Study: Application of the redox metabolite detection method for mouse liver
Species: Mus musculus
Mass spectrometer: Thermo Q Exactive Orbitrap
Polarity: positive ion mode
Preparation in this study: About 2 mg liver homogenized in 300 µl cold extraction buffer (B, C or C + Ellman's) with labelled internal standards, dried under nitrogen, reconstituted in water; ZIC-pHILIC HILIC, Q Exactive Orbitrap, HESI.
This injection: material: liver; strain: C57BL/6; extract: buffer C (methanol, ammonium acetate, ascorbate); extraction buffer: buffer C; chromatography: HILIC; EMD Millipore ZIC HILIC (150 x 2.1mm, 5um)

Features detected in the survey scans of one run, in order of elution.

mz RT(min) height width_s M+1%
190.050 10.80 3.5e4 13 -
208.191 10.80 3.3e4 28 -
149.060 10.80 3.0e4 50 -
172.097 10.80 2.7e4 15 -
261.037 10.83 2.6e5 20 -
335.011 10.83 1.3e5 15 -
219.134 10.83 1.1e5 13 -
432.988 10.83 8.1e4 15 -
291.047 10.83 6.7e4 11 -
236.029 10.83 5.1e4 13 -
191.010 10.83 4.6e4 15 -
442.930 10.83 3.9e4 13 -
214.180 10.83 3.0e4 11 -
159.138 10.83 2.7e4 22 -
527.158 10.87 2.5e5 22 23
140.995 10.87 2.1e5 15 -
336.105 10.87 1.8e5 15 -
255.026 10.87 1.3e5 15 -
139.039 10.87 1.1e5 15 -
290.063 10.87 1.1e5 15 -
469.050 10.87 6.3e4 13 -
157.080 10.87 4.5e4 15 -
391.006 10.87 4.4e4 11 -
557.121 10.87 3.9e4 11 -
600.519 10.87 3.9e4 35 -
524.948 10.87 3.8e4 9 -
151.112 10.87 3.7e4 42 -
760.582 10.87 3.5e4 11 -
411.114 10.87 3.1e4 11 -
110.071 10.87 2.7e4 15 -
389.131 10.91 2.6e5 13 12
252.992 10.91 2.4e5 24 -
214.047 10.91 1.6e5 15 -
303.047 10.91 1.6e5 15 -
346.041 10.91 1.5e5 31 -
205.082 10.91 8.2e4 18 -
372.951 10.91 6.1e4 22 -
325.113 10.91 5.5e4 26 -
325.062 10.91 4.9e4 11 -
97.028 10.91 4.4e4 11 -
209.154 10.91 3.5e4 11 -
169.122 10.91 2.8e4 9 -
181.008 10.94 1.6e5 26 -
285.121 10.94 7.3e4 15 -
231.011 10.94 6.8e4 20 -
343.040 10.94 5.6e4 18 -
266.069 10.94 4.7e4 11 -
255.101 10.94 4.6e4 11 -
758.568 10.94 4.5e4 37 -
274.975 10.94 4.3e4 20 -
177.055 10.94 3.8e4 37 -
550.235 10.94 3.8e4 15 -
312.167 10.94 3.8e4 11 -
156.138 10.94 3.3e4 129 -
226.159 10.94 2.8e4 53 -
429.039 10.94 2.6e4 11 -
186.185 10.94 2.5e4 11 -
291.155 10.98 1.0e5 13 -
529.970 10.98 9.3e4 22 -
809.011 10.98 4.8e4 9 -
190.050 10.98 4.2e4 48 -
265.180 10.98 3.9e4 96 -
435.300 10.98 3.9e4 15 -
421.321 10.98 3.5e4 20 -
702.985 10.98 3.2e4 11 -
154.086 10.98 2.9e4 13 -
240.142 10.98 2.8e4 9 -
611.026 11.02 2.5e5 15 22
654.061 11.02 2.4e5 15 19
426.991 11.02 1.4e5 15 -
567.062 11.02 1.0e5 15 -
304.161 11.02 6.2e4 18 -
605.015 11.02 3.9e4 9 -
102.091 11.02 3.8e4 88 -
482.997 11.02 3.8e4 15 -
210.196 11.02 2.5e4 11 -
253.118 11.05 2.1e5 13 -
191.066 11.05 9.4e4 18 -
97.028 11.05 6.4e4 9 -
570.999 11.05 5.8e4 20 -
586.093 11.05 4.5e4 11 -
676.041 11.05 3.9e4 13 -
169.134 11.05 3.7e4 50 -
84.044 11.05 3.7e4 18 -
178.036 11.05 3.5e4 114 -
123.117 11.05 3.2e4 20 -
232.169 11.05 3.1e4 22 -
200.164 11.05 2.9e4 13 -
107.070 11.05 2.9e4 15 -
82.014 11.05 2.8e4 13 -
148.025 11.05 2.7e4 15 -
431.384 11.05 2.5e4 9 -
276.119 11.09 1.1e5 13 -
319.113 11.09 6.3e4 18 -
305.145 11.09 6.1e4 18 -
236.076 11.09 4.3e4 13 -
174.992 11.09 3.6e4 42 -
195.088 11.09 3.1e4 31 -
121.040 11.09 2.8e4 26 -
506.006 11.13 9.3e4 15 -
402.021 11.13 6.1e4 13 -
334.124 11.13 4.8e4 15 -
616.051 11.13 4.7e4 11 -
727.123 11.16 2.0e5 13 21
408.029 11.16 1.6e5 15 -
104.103 11.16 1.3e5 15 -
749.104 11.16 9.1e4 11 -
442.042 11.16 8.7e4 15 -
538.084 11.16 5.3e4 11 -
464.024 11.16 4.7e4 9 -
262.050 11.16 3.9e4 24 -
229.235 11.16 3.7e4 50 -
499.989 11.16 3.5e4 11 -
521.971 11.16 2.8e4 9 -
372.544 11.20 2.0e5 15 -
347.167 11.20 6.9e4 13 -
443.038 11.20 6.2e4 11 -
90.091 11.20 5.3e4 61 -
304.299 11.20 3.6e4 24 -
280.105 11.20 3.3e4 13 -
287.221 11.20 3.1e4 9 -
646.077 11.23 1.8e5 13 -
624.094 11.23 1.5e5 13 -
104.110 11.23 1.4e5 15 -
766.064 11.23 1.4e5 15 20
340.010 11.23 7.4e4 15 -
375.114 11.23 6.1e4 15 -
271.105 11.23 5.9e4 15 -
668.059 11.23 4.9e4 11 -
74.060 11.23 4.4e4 46 -
82.675 11.23 4.1e4 11 -
289.114 11.23 4.0e4 13 -
304.175 11.23 3.9e4 79 -
379.084 11.23 3.3e4 18 -
166.086 11.23 3.1e4 15 -
82.674 11.23 2.9e4 9 -
159.138 11.23 2.8e4 13 -
535.005 11.23 2.7e4 9 -
543.049 11.27 1.8e5 11 -
104.110 11.27 1.8e5 22 -
333.058 11.27 1.6e5 13 -
306.094 11.27 1.6e5 13 -
521.066 11.27 1.6e5 13 -
298.992 11.27 1.1e5 13 -
373.050 11.27 8.6e4 18 -
104.135 11.27 6.2e4 26 -
261.242 11.27 6.1e4 255 -
227.115 11.27 6.1e4 20 -
109.028 11.27 6.0e4 13 -
205.155 11.27 5.5e4 20 -
140.995 11.27 5.4e4 11 -
351.068 11.27 5.3e4 15 -
482.405 11.27 5.1e4 64 -
260.053 11.27 5.0e4 11 -
339.058 11.27 4.1e4 9 -
415.211 11.27 3.6e4 44 -
339.014 11.27 3.6e4 9 -
327.078 11.27 3.5e4 50 -
296.080 11.27 3.5e4 9 -
153.091 11.27 3.4e4 171 -
158.118 11.27 2.8e4 9 -
251.070 11.27 2.6e4 9 -
298.052 11.27 2.6e4 9 -
842.087 11.27 2.5e4 9 -
305.000 11.31 3.1e5 18 -
98.984 11.31 1.7e5 18 -
277.103 11.31 1.5e5 13 -
205.118 11.31 1.2e5 15 -
565.031 11.31 1.1e5 11 -
402.977 11.31 9.3e4 18 -
431.102 11.31 8.9e4 15 -
360.996 11.31 8.8e4 15 -
319.161 11.31 7.6e4 15 -
187.000 11.31 5.5e4 13 -
326.982 11.31 4.3e4 11 -
483.015 11.31 4.0e4 13 -
208.191 11.31 3.5e4 24 -
320.975 11.31 3.5e4 11 -
194.175 11.31 3.3e4 11 -
168.123 11.31 2.9e4 15 -
122.060 11.31 2.6e4 11 -
139.075 11.31 2.5e4 9 -
449.077 11.34 2.7e5 15 15
291.082 11.34 5.3e4 15 -
424.959 11.34 4.8e4 15 -
104.079 11.34 4.6e4 15 -
145.050 11.34 4.5e4 20 -
409.138 11.34 4.3e4 11 -
471.059 11.34 4.0e4 11 -
667.229 11.34 3.3e4 18 -
313.064 11.38 6.1e4 13 -
82.014 11.38 3.6e4 48 -
208.982 11.38 3.6e4 11 -
206.067 11.38 3.4e4 66 -
260.011 11.38 2.4e4 20 -
97.991 11.42 1.7e5 599 -
689.210 11.42 1.5e5 26 26
104.111 11.42 1.5e5 18 -
582.061 11.42 1.2e5 33 -
677.151 11.42 1.0e5 13 -
537.099 11.42 9.7e4 18 -
233.124 11.42 9.6e4 13 -
270.064 11.42 7.5e4 15 -
263.087 11.42 5.3e4 13 -
167.107 11.42 4.8e4 90 -
403.305 11.42 4.8e4 105 -
243.074 11.42 4.7e4 24 -
526.431 11.42 4.7e4 59 -
104.112 11.42 4.6e4 28 -
128.071 11.42 4.3e4 77 -
179.064 11.42 4.0e4 9 -
611.184 11.42 3.9e4 55 -
150.027 11.42 3.6e4 28 -
260.196 11.42 3.4e4 9 -
256.263 11.42 3.3e4 31 -
350.326 11.42 3.2e4 31 -
297.916 11.42 3.1e4 20 -
186.185 11.42 3.1e4 26 -
200.165 11.42 3.0e4 13 -
177.958 11.42 2.8e4 28 -
220.133 11.42 2.6e4 18 -
104.079 11.45 4.3e4 9 -
604.042 11.45 3.7e4 13 -
667.082 11.45 3.3e4 9 -
139.112 11.45 3.3e4 50 -
357.282 11.45 3.2e4 53 -
312.167 11.45 3.2e4 15 -
241.154 11.45 3.2e4 83 -
149.060 11.45 2.9e4 22 -
201.973 11.45 2.9e4 13 -
117.102 11.45 2.7e4 9 -
424.363 11.45 2.7e4 24 -
340.267 11.45 2.6e4 9 -
198.113 11.45 2.5e4 26 -
311.102 11.49 1.8e5 15 -
192.050 11.49 1.3e5 15 -
684.254 11.49 8.9e4 28 33
238.898 11.49 3.0e4 13 -
137.984 11.49 2.5e4 9 -
164.930 11.53 2.0e5 24 -
217.950 11.53 8.3e4 28 -
262.907 11.53 7.3e4 20 -
144.927 11.53 6.6e4 18 -
333.084 11.53 5.9e4 11 -
186.912 11.53 5.2e4 18 -
664.462 11.53 5.1e4 184 -
239.932 11.53 4.7e4 24 -
292.114 11.53 4.1e4 11 -
139.075 11.53 3.3e4 15 -
249.072 11.53 3.1e4 9 -
198.906 11.53 2.7e4 13 -
128.954 11.56 2.9e5 22 -
136.950 11.56 4.7e4 22 -
340.080 11.56 4.5e4 9 -
250.188 11.56 4.0e4 44 -
421.321 11.56 3.3e4 28 -
242.907 11.56 2.8e4 9 -
169.122 11.56 2.7e4 15 -
230.140 11.56 2.7e4 9 -
220.925 11.60 6.3e4 22 -
202.922 11.60 5.9e4 20 -
141.066 11.64 3.4e4 13 -
198.001 11.64 2.6e4 20 -
323.144 11.67 2.0e5 15 -
290.146 11.67 1.2e5 15 -
262.139 11.67 1.0e5 20 -
141.051 11.67 6.7e4 478 -
166.107 11.67 3.6e4 22 -
157.134 11.67 3.3e4 9 -
437.345 11.67 3.1e4 37 -
267.107 11.67 3.0e4 13 -
96.957 11.67 3.0e4 26 -
512.415 11.67 2.9e4 9 -
125.096 11.67 2.6e4 13 -
758.219 11.67 2.6e4 9 -
233.175 11.67 2.6e4 11 -
573.491 11.67 2.5e4 9 -
143.107 11.67 2.5e4 18 -
679.105 11.71 8.9e4 11 -
330.073 11.71 6.5e4 35 -
299.098 11.71 3.7e4 9 -
174.992 11.71 3.5e4 18 -
465.377 11.71 3.0e4 22 -
232.169 11.71 2.9e4 33 -
657.124 11.75 2.6e5 22 22
375.053 11.75 1.6e5 18 -
673.090 11.75 9.4e4 22 -
277.103 11.75 8.1e4 11 -
276.155 11.75 7.4e4 11 -
304.161 11.75 5.6e4 13 -
756.091 11.75 4.3e4 18 -
116.053 11.75 4.3e4 134 -
684.201 11.75 3.9e4 57 -
250.188 11.75 3.7e4 28 -
391.027 11.75 3.5e4 9 -
154.086 11.75 3.3e4 20 -
472.339 11.75 3.0e4 26 -
130.050 11.78 3.1e5 18 -
175.144 11.78 2.8e5 18 -
348.070 11.78 2.5e5 20 -
162.112 11.78 2.3e5 9 -
204.123 11.78 2.3e5 9 -
213.098 11.78 1.7e5 24 -
221.110 11.78 1.4e5 9 -
122.071 11.78 1.3e5 39 -
484.277 11.78 1.3e5 15 -
234.097 11.78 1.2e5 7 -
252.108 11.78 1.2e5 9 -
70.571 11.78 1.1e5 15 -
326.056 11.78 9.4e4 18 -
370.098 11.78 9.3e4 13 -
364.121 11.78 9.0e4 9 -
232.154 11.78 7.9e4 7 -
262.050 11.78 7.7e4 11 -
221.149 11.78 7.4e4 15 -
353.120 11.78 6.5e4 151 -
144.048 11.78 5.3e4 24 -
268.104 11.78 4.8e4 57 -
138.055 11.78 4.7e4 68 -
590.089 11.78 4.3e4 13 -
86.060 11.78 4.3e4 158 -
250.051 11.78 4.1e4 13 -
157.080 11.78 3.5e4 28 -
101.060 11.78 3.5e4 35 -
435.300 11.78 3.5e4 31 -
240.142 11.78 3.4e4 24 -
253.180 11.78 3.3e4 37 -
201.087 11.78 3.0e4 18 -
424.363 11.78 2.9e4 9 -
159.138 11.78 2.9e4 33 -
173.165 11.78 2.8e4 20 -
217.107 11.78 2.6e4 11 -
669.078 11.82 3.0e5 15 26
484.116 11.82 2.9e5 13 17
308.081 11.82 2.1e5 13 31
263.087 11.82 9.8e4 13 -
231.043 11.82 9.1e4 13 -
70.569 11.82 7.5e4 15 -
619.165 11.82 6.5e4 13 -
226.180 11.82 5.9e4 289 -
654.112 11.82 5.3e4 9 -
185.038 11.82 4.8e4 11 -
84.044 11.82 4.5e4 20 -
306.075 11.82 4.4e4 13 -
177.039 11.82 4.3e4 15 -
632.132 11.82 3.9e4 9 -
353.071 11.82 3.9e4 13 -
691.059 11.82 3.7e4 22 -
703.096 11.82 3.7e4 11 -
208.191 11.82 3.3e4 24 -
153.289 11.82 3.3e4 9 -
185.092 11.82 3.1e4 39 -
166.086 11.82 3.0e4 39 -
122.060 11.82 2.5e4 22 -
733.108 11.86 2.7e5 13 24
755.089 11.86 1.5e5 20 -
749.074 11.86 1.2e5 18 38
259.021 11.86 9.6e4 22 -
249.071 11.86 6.3e4 13 -
177.055 11.86 3.6e4 55 -
138.091 11.86 3.3e4 20 -
245.077 11.86 3.3e4 11 -
538.127 11.86 3.0e4 9 -
118.068 11.86 2.9e4 15 -
194.175 11.86 2.9e4 31 -
226.159 11.86 2.9e4 42 -
139.075 11.86 2.5e4 13 -
556.137 11.89 3.2e5 13 21
277.032 11.89 5.0e4 15 -
278.572 11.89 4.4e4 11 -
256.263 11.89 2.7e4 11 -
260.001 11.93 5.5e4 18 -
262.888 11.93 5.1e4 9 -
771.059 11.93 3.9e4 20 -
244.190 11.93 2.8e4 13 -
142.939 11.97 1.4e5 15 -
164.920 11.97 1.3e5 15 -
204.154 11.97 9.4e4 24 -
578.119 11.97 5.4e4 13 -
463.147 11.97 3.8e4 125 -
294.227 11.97 3.8e4 127 -
169.122 11.97 3.1e4 15 -
167.107 11.97 2.9e4 13 -
225.196 11.97 2.7e4 9 -
177.091 11.97 2.6e4 18 -
299.013 12.00 5.3e4 20 -
150.027 12.00 3.6e4 15 -
168.123 12.00 2.9e4 33 -
327.116 12.07 6.8e4 18 -
335.145 12.07 6.6e4 15 -
132.077 12.07 4.9e4 20 -
173.103 12.07 4.8e4 18 -
232.154 12.07 3.7e4 20 -
149.060 12.07 3.6e4 26 -
190.050 12.07 3.6e4 18 -
139.112 12.07 3.4e4 20 -
297.057 12.07 3.3e4 28 -
465.376 12.07 2.6e4 9 -
424.363 12.07 2.5e4 15 -
580.323 12.07 2.5e4 13 -
